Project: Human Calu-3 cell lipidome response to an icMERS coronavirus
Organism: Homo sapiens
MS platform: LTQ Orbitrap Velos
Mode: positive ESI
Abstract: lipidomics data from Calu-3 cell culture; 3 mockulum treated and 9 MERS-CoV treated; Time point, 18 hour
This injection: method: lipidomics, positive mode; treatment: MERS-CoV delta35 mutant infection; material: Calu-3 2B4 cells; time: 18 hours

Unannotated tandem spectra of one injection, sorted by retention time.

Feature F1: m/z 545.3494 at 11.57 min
mass;Relative intensity [%]
221.147;8
249.923;31
267.331;5
297.246;26
301.747;6
325.259;8
328.404;9
340.314;9
342.340;11
375.409;7
378.433;10
398.447;7
422.377;8
428.006;5
429.219;10
445.497;13
446.961;15
460.268;10
461.157;33
463.229;18
464.170;9
469.431;8
471.421;8
477.509;5
481.429;12
483.259;18
485.337;21
487.493;20
498.552;5
500.186;12
501.195;13
508.997;6
510.300;6
519.264;12
527.415;100
528.300;56

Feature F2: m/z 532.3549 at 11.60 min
mass;Relative intensity [%]
319.109;4
375.172;100
431.234;82
487.297;31
532.354;6

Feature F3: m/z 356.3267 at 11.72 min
mass;Relative intensity [%]
150.092;10
171.203;17
189.177;7
199.161;6
217.948;8
219.073;7
224.196;8
232.079;11
233.135;18
234.206;20
236.300;8
248.262;6
249.293;6
250.266;8
255.181;10
258.265;8
266.883;15
268.262;17
269.089;14
284.333;14
286.944;7
293.365;8
296.326;22
299.253;8
300.332;18
302.767;14
311.300;26
312.286;11
313.208;7
318.397;36
320.355;9
324.141;8
338.354;100
339.330;48
340.262;7
346.877;9

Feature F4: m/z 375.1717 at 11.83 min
mass;Relative intensity [%]
263.047;60
319.109;100
375.172;44

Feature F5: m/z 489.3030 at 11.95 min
mass;Relative intensity [%]
376.233;7
377.232;13
431.459;3
432.318;31
433.287;100
471.363;3
472.362;1
481.081;1

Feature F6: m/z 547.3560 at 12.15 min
mass;Relative intensity [%]
100.958;32
128.954;43
231.104;39
333.747;37
375.169;100

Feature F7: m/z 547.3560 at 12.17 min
mass;Relative intensity [%]
222.150;2
235.234;2
241.123;2
249.958;6
278.291;3
309.372;8
313.208;5
342.170;2
353.354;2
362.397;2
392.407;2
416.249;3
425.209;2
431.475;2
435.500;3
444.290;4
446.657;2
465.980;7
470.247;3
484.047;8
485.556;3
487.285;100
489.339;4
490.355;2
491.242;3
499.088;7
501.457;3
503.594;3
511.509;2
527.303;2
529.430;21
530.571;11
531.370;3
532.440;2
538.944;5
540.491;2

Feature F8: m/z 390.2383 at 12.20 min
mass;Relative intensity [%]
223.061;4
306.187;100
307.118;18
362.317;5
372.343;2

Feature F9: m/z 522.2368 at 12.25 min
mass;Relative intensity [%]
149.174;6
222.006;3
225.931;5
231.182;7
239.078;3
253.204;5
262.219;7
304.295;11
320.170;7
326.138;3
337.357;13
355.191;7
356.208;12
392.251;3
394.403;5
404.101;6
423.245;6
437.137;14
438.228;7
445.508;5
446.110;4
449.202;100
453.210;8
459.237;5
460.397;8
464.244;19
466.253;11
478.289;5
482.155;3
486.106;18
487.233;4
504.491;62
505.338;33
506.220;3
514.083;5
514.739;3

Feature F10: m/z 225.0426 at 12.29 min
mass;Relative intensity [%]
69.052;3
83.120;7
85.085;2
105.014;40
107.014;3
109.120;10
111.039;7
113.035;2
123.005;16
124.072;3
125.160;3
127.066;8
128.048;4
129.052;2
134.020;2
135.122;6
137.122;4
140.984;4
143.008;2
146.973;4
147.988;2
149.121;3
150.135;2
151.145;9
165.140;6
167.109;5
169.170;6
179.202;27
183.142;6
189.142;15
190.131;37
196.992;2
207.130;79
208.129;100
208.985;13
211.156;5

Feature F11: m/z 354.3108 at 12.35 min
mass;Relative intensity [%]
102.976;34
153.115;3
175.120;21
191.080;2
227.192;2
228.226;1
233.068;23
235.282;2
237.202;3
238.271;2
251.189;4
255.302;4
267.047;15
269.069;4
279.233;2
280.223;1
285.066;2
290.341;3
291.348;5
294.266;2
299.285;4
307.059;3
308.325;3
309.219;7
310.317;2
312.349;2
316.368;2
318.274;100
319.322;6
322.184;4
323.348;1
325.248;2
326.174;2
336.395;32
337.288;44
338.414;2

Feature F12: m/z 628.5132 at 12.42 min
mass;Relative intensity [%]
140.120;6
377.291;2
474.440;4
489.458;22
490.445;4
515.586;7
516.469;100
517.465;19
531.433;2
610.611;2
611.530;6
612.502;1
613.580;1

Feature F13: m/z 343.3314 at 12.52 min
mass;Relative intensity [%]
104.948;15
121.092;3
137.033;3
145.093;5
169.186;2
179.055;4
191.183;2
193.133;3
195.180;4
211.187;3
213.161;5
215.174;3
220.265;2
221.213;13
223.150;13
237.207;3
241.291;4
243.222;12
245.075;4
249.221;9
259.184;3
261.269;6
269.256;6
270.279;3
272.753;2
280.259;20
285.137;5
287.333;4
301.364;4
302.745;2
307.313;7
313.214;4
314.015;3
325.262;100
326.340;19
327.180;4

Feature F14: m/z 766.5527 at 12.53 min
mass;Relative intensity [%]
319.109;10
375.172;100
431.234;36
487.297;6
668.477;2

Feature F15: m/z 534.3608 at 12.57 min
mass;Relative intensity [%]
431.276;1
432.295;7
433.249;19
488.408;25
489.344;100
516.514;1
517.394;2

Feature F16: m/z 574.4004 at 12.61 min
mass;Relative intensity [%]
120.950;12
277.192;12
299.254;8
320.275;7
323.271;14
327.208;7
371.251;11
385.347;7
415.326;13
431.396;16
443.384;8
444.405;10
457.378;23
462.544;22
463.288;8
470.519;13
473.500;7
488.456;19
490.397;14
500.529;8
502.424;9
511.458;16
514.463;41
515.254;14
517.330;19
518.288;14
528.187;7
530.902;17
533.604;11
536.356;11
539.526;14
546.955;10
556.510;86
557.537;100
558.417;10
565.509;11

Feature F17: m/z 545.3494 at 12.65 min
mass;Relative intensity [%]
124.934;4
137.055;4
169.070;6
175.051;3
224.173;18
266.023;24
287.219;6
302.111;30
346.824;5
357.196;14
379.670;16
398.423;5
417.497;2
425.125;6
440.404;14
457.505;10
463.146;3
464.178;5
469.533;16
485.403;10
487.392;10
489.418;12
500.317;3
501.369;2
509.164;3
510.501;11
513.569;3
526.579;4
527.610;100

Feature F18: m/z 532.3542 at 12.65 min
mass;Relative intensity [%]
95.125;1
137.032;1
172.822;1
192.961;1
230.792;1
231.786;1
254.215;1
256.255;1
270.302;1
271.835;1
319.109;2
320.114;4
363.679;1
375.172;50
376.175;100
401.090;1
431.233;27
432.238;97
443.193;1
487.296;3
488.301;41

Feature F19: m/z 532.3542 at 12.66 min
mass;Relative intensity [%]
431.243;6
432.241;18
487.395;16
488.322;100

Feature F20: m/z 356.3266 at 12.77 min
mass;Relative intensity [%]
149.060;15
150.064;7
179.026;5
226.768;6
233.118;10
234.120;22
285.009;8
286.009;17
310.190;7
318.240;100
323.652;6

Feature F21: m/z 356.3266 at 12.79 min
mass;Relative intensity [%]
123.161;5
137.102;3
149.026;3
150.108;5
181.141;3
216.875;5
233.212;12
234.124;48
236.179;3
249.242;4
255.197;7
256.197;6
267.031;6
268.157;13
268.939;4
270.225;4
271.048;4
284.301;21
293.216;3
294.103;4
296.300;4
299.256;4
300.216;7
305.119;4
310.232;11
311.250;13
313.070;5
315.092;4
318.283;100
319.246;14
320.306;12
328.124;4
329.315;8
338.283;84
339.276;31
341.196;3

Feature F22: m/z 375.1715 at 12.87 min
mass;Relative intensity [%]
263.047;46
319.109;100
375.172;58

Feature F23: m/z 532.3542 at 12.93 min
mass;Relative intensity [%]
319.109;4
375.172;100
431.234;89
487.297;33
532.356;5

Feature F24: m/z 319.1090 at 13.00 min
mass;Relative intensity [%]
263.047;100
319.109;26

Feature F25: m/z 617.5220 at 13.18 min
mass;Relative intensity [%]
201.041;3
211.011;3
291.325;3
295.237;8
309.254;4
319.366;3
320.337;77
342.316;4
354.114;3
355.217;4
359.098;6
414.382;3
447.822;3
459.293;5
476.424;9
478.340;3
487.426;10
512.478;3
516.008;5
520.260;3
525.351;5
531.437;4
532.264;100
533.262;6
545.488;15
554.343;3
557.363;10
558.299;5
559.419;39
568.941;13
581.685;5
595.347;6
599.394;24
600.579;24
601.248;3
603.428;3

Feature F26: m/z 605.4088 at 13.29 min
mass;Relative intensity [%]
265.259;5
267.249;2
361.849;1
509.359;4
529.393;2
531.383;2
545.452;2
546.379;19
547.424;100
562.409;1
587.499;4
588.489;4

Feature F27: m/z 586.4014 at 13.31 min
mass;Relative intensity [%]
194.957;15
210.182;6
217.096;6
221.255;4
295.233;5
303.377;4
374.365;4
375.378;4
386.667;8
392.307;6
434.436;8
441.382;3
453.361;3
459.383;5
467.300;5
487.430;49
488.233;6
489.322;7
491.095;4
493.315;6
502.357;6
504.162;3
509.946;6
511.190;5
523.384;14
526.426;50
527.340;14
529.268;5
530.331;15
535.051;6
544.271;17
555.489;8
568.544;20
569.512;100
570.456;3
578.711;3

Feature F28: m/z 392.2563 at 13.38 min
mass;Relative intensity [%]
141.048;1
144.173;1
171.147;1
238.104;1
289.178;2
290.183;6
306.181;15
307.184;55
308.188;100
309.170;3
364.251;3
374.243;34

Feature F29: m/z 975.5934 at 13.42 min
mass;Relative intensity [%]
262.962;4
264.029;2
319.150;8
320.212;6
321.172;2
375.184;49
376.226;43
377.190;10
431.262;34
432.300;30
433.317;17
466.012;2
487.419;40
488.354;100
489.400;39
531.424;1
643.509;1
680.196;1
815.436;2
817.186;1
888.367;1
890.440;1
900.340;2
919.596;4
957.690;3
975.607;3

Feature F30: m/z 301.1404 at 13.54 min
mass;Relative intensity [%]
95.132;5
109.071;5
122.991;4
125.155;5
138.135;7
140.108;100
141.149;24
149.147;24
163.175;7
179.081;7
193.243;5
205.193;5
207.846;6
213.242;5
217.265;10
221.178;8
229.168;5
241.200;13
243.198;21
245.019;38
245.720;7
255.266;19
259.207;31
264.312;73
265.249;13
269.268;4
273.191;16
283.218;97
284.266;10

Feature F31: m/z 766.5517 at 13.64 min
mass;Relative intensity [%]
133.086;2
280.262;2
291.231;1
319.108;4
375.172;100
431.234;71
487.297;16

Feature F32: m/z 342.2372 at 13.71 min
mass;Relative intensity [%]
203.046;3
221.152;3
222.181;5
260.207;3
284.226;5
297.283;23
300.343;4
301.307;3
306.332;14
310.245;11
324.229;57
325.280;13
340.283;100

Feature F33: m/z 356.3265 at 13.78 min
mass;Relative intensity [%]
170.220;55
284.052;66
285.010;60
286.009;100
328.045;61

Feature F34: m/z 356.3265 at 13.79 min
mass;Relative intensity [%]
104.906;7
118.130;3
123.004;4
156.165;3
168.217;4
181.084;8
185.011;4
202.170;3
233.215;4
234.198;15
255.228;4
256.261;4
267.137;5
268.008;4
269.108;4
270.255;3
274.137;4
280.025;4
281.219;5
283.304;13
284.255;23
286.352;3
296.099;4
297.988;6
299.186;5
300.276;24
301.260;7
302.117;11
310.358;2
311.359;3
312.357;4
313.332;29
318.355;18
320.312;24
338.312;100
339.285;51

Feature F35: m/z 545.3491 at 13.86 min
mass;Relative intensity [%]
156.169;11
229.095;18
251.025;9
255.304;27
288.982;16
311.333;11
313.318;9
328.181;10
356.410;10
358.983;17
418.401;8
440.295;9
443.427;19
445.313;23
458.244;12
459.934;31
461.175;24
463.259;14
464.330;42
471.490;10
474.665;11
482.491;14
483.327;12
484.340;19
485.303;32
486.346;8
487.419;21
488.382;27
489.202;14
500.727;38
501.440;8
503.048;11
508.700;8
515.368;14
527.491;100
528.445;63

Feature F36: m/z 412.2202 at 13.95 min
mass;Relative intensity [%]
257.090;6
271.092;4
298.080;4
313.152;18
328.164;2
355.150;100
356.158;56
369.215;2
412.220;21

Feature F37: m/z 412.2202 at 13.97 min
mass;Relative intensity [%]
313.254;9
328.317;1
355.178;30
356.198;100
357.217;9
369.245;13
370.242;2
394.436;2
395.415;1

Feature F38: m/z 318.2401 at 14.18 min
mass;Relative intensity [%]
135.047;1
137.112;1
148.983;1
155.009;1
159.025;1
196.103;1
197.173;1
220.178;1
233.093;1
258.273;1
260.140;1
262.991;30
273.200;1
282.092;1
283.271;1
286.253;1
287.806;1
290.201;2
291.308;1
300.266;4
301.287;9
318.237;100

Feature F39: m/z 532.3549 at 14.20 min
mass;Relative intensity [%]
375.224;1
431.206;23
487.287;100
514.582;2
515.490;11

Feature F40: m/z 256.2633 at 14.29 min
mass;Relative intensity [%]
58.057;6
102.095;7
108.018;6
109.056;9
112.104;4
135.088;12
137.122;10
139.060;6
151.005;4
152.096;8
154.073;6
158.996;4
165.087;6
168.928;6
171.084;4
173.139;22
175.018;4
183.194;9
186.166;5
192.159;18
196.171;82
197.105;7
200.058;10
201.198;4
211.253;15
213.196;4
214.099;8
214.981;18
221.209;24
223.017;5
224.236;6
228.192;6
229.089;7
238.272;100
239.071;53
240.164;10
